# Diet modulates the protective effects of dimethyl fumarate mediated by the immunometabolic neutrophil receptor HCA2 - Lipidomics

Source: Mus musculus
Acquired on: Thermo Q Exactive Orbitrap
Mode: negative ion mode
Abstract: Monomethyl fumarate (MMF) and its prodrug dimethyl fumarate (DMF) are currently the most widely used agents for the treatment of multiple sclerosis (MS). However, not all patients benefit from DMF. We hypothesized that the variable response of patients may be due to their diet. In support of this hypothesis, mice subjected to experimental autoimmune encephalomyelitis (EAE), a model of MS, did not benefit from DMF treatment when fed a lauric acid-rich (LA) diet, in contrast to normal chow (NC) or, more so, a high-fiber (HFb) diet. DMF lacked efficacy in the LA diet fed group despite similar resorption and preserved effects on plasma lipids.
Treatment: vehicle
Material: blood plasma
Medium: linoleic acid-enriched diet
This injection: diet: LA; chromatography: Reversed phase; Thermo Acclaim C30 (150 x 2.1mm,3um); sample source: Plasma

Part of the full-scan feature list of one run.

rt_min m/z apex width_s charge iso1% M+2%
3.71 584.151 5.0e4 11 - - -
3.71 653.146 4.7e4 14 - - -
3.71 699.079 4.3e4 11 - - -
3.76 580.362 6.4e5 13 1 31 -
3.76 485.069 5.9e5 9 1 20 -
3.76 557.108 5.7e5 9 1 36 -
3.76 520.341 4.2e5 12 1 31 -
3.76 462.299 2.5e5 12 - - -
3.76 667.308 1.9e5 18 - - -
3.76 271.228 1.3e5 12 - - -
3.76 740.109 1.1e5 16 - - -
3.76 735.296 1.1e5 8 - - -
3.76 586.166 9.8e4 28 1 44 -
3.76 479.278 8.7e4 14 - - -
3.76 603.115 8.0e4 9 - - -
3.76 524.299 6.1e4 10 - - -
3.80 390.268 1.2e5 9 - - -
3.80 625.336 8.0e4 11 - - -
3.83 1137.527 7.7e5 18 1 73 -
3.83 618.377 6.1e5 11 1 29 -
3.83 558.356 4.9e5 11 1 28 -
3.83 1205.513 2.9e5 11 - - -
3.83 295.264 2.5e5 14 1 29 -
3.83 1089.710 2.3e5 8 - - -
3.83 694.430 2.2e5 11 1 35 -
3.83 1273.502 1.9e5 8 1 87 -
3.83 424.285 1.8e5 8 - - -
3.83 405.189 1.7e5 8 - - -
3.83 1728.877 1.4e5 8 - - -
3.83 1141.742 9.8e4 8 - - -
3.83 1289.670 9.0e4 8 - - -
3.83 680.057 7.3e4 9 - - -
3.83 534.336 6.2e4 8 - - -
3.83 439.285 4.9e4 15 - - -
3.87 1295.686 1.0e6 12 1 70 -
3.87 489.306 3.4e5 16 1 29 -
3.87 840.312 3.1e5 8 - - -
3.87 1431.662 2.9e5 8 - - -
3.87 489.278 2.5e5 11 - - -
3.87 1217.672 2.2e5 22 - - -
